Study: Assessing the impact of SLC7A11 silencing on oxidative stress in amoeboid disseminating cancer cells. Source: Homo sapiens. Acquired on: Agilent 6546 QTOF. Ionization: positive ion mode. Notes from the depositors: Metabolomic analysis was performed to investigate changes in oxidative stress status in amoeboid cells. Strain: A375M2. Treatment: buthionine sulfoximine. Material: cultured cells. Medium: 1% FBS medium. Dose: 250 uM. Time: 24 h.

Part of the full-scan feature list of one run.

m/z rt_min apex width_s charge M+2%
301.112 10.36 2.7e4 5 1 -
613.338 10.37 3.5e5 5 1 7
608.383 10.37 9.1e4 5 1 9
318.164 10.37 7.0e4 5 2 -
474.231 10.39 4.8e4 5 1 -
692.403 10.41 4.0e4 5 1 -
479.244 10.41 2.8e4 9 2 -
697.359 10.42 1.7e5 5 1 10
360.174 10.42 7.9e4 5 2 -
211.143 10.49 2.1e6 5 1 1
257.149 10.49 3.8e5 5 1 -
169.096 10.49 2.0e5 5 1 -
155.081 10.49 1.2e5 5 1 -
501.257 10.49 4.0e4 8 2 -
279.130 10.49 2.6e4 5 - -
657.364 10.51 2.0e5 5 1 9
340.177 10.51 1.1e5 4 2 -
713.418 10.51 1.0e5 6 1 13
652.409 10.51 6.6e4 5 1 11
475.324 10.52 4.0e5 5 1 4
453.341 10.52 2.7e4 5 1 -
741.385 10.54 1.3e5 4 1 9
382.187 10.54 1.0e5 5 2 -
736.428 10.54 2.8e4 5 1 -
523.270 10.57 5.5e4 7 2 -
588.407 10.57 3.8e4 6 1 -
460.252 10.59 4.1e4 5 1 -
391.192 10.59 3.0e4 5 1 -
362.190 10.61 7.5e4 5 2 -
701.390 10.62 1.5e5 6 1 10
696.435 10.62 6.3e4 4 1 -
567.361 10.62 2.8e4 5 1 -
102.925 10.62 2.5e4 133 - -
214.917 10.64 1.4e5 138 - -
785.410 10.64 9.3e4 5 1 15
404.200 10.64 8.3e4 5 2 -
158.960 10.64 7.6e4 137 - -
118.920 10.64 6.4e4 135 - -
196.907 10.66 1.0e5 137 - -
176.970 10.66 7.5e4 127 - -
545.283 10.66 5.4e4 8 2 -
390.880 10.66 5.0e4 124 - -
236.899 10.66 4.9e4 124 - -
567.296 10.72 9.4e4 6 2 -
384.203 10.72 9.3e4 4 2 -
745.416 10.72 7.6e4 5 1 10
564.818 10.72 2.9e4 6 2 -
426.213 10.74 7.5e4 5 2 -
829.437 10.74 4.8e4 5 1 13
120.055 10.76 1.3e5 7 1 -
589.309 10.77 1.3e5 6 2 -
586.831 10.77 3.9e4 7 2 -
435.218 10.79 3.2e4 5 1 -
406.216 10.81 7.2e4 5 2 -
789.441 10.81 3.7e4 5 1 18
611.322 10.82 1.4e5 7 2 -
448.226 10.82 6.5e4 5 2 -
608.845 10.82 4.9e4 7 2 -
873.462 10.82 2.8e4 4 1 -
372.121 10.87 2.1e5 13 1 -
633.335 10.87 1.4e5 7 2 -
630.857 10.87 5.2e4 7 2 -
460.252 10.87 3.0e4 5 1 -
428.229 10.89 4.8e4 5 2 -
348.115 10.91 5.6e4 6 1 -
470.239 10.91 4.0e4 5 2 -
655.348 10.92 1.2e5 7 2 -
318.141 10.94 8.3e4 5 1 -
394.102 10.94 7.0e4 14 - -
652.870 10.94 6.3e4 6 2 -
479.244 10.94 2.7e4 6 1 -
211.143 10.96 1.8e6 5 1 1
257.148 10.96 2.0e5 5 1 -
169.096 10.96 1.9e5 6 1 -
279.130 10.96 1.8e5 4 1 -
155.081 10.96 1.0e5 5 1 -
450.241 10.97 2.7e4 6 2 -
677.361 10.99 1.0e5 6 2 -
674.883 10.99 4.9e4 6 2 -
459.238 10.99 2.8e4 6 3 -
492.252 10.99 2.7e4 5 2 -
326.115 11.02 5.8e4 14 1 -
699.374 11.04 7.9e4 7 2 -
696.896 11.04 3.8e4 6 2 -
473.913 11.04 3.3e4 7 3 -
300.336 11.06 9.6e4 10 1 -
721.387 11.09 5.9e4 6 2 -
488.588 11.09 3.8e4 6 3 -
718.909 11.11 2.5e4 7 2 -
503.264 11.12 2.8e4 7 3 -
257.148 11.14 1.8e5 5 1 -
155.081 11.14 4.9e4 5 - -
743.400 11.14 3.9e4 7 2 -
211.143 11.16 2.1e6 5 1 1
279.130 11.16 3.0e5 5 1 2
372.121 11.16 1.5e5 6 1 4
143.081 11.16 1.3e5 5 1 -
394.103 11.16 7.6e4 5 1 -
326.115 11.16 5.2e4 5 - -
301.112 11.16 3.5e4 5 - -
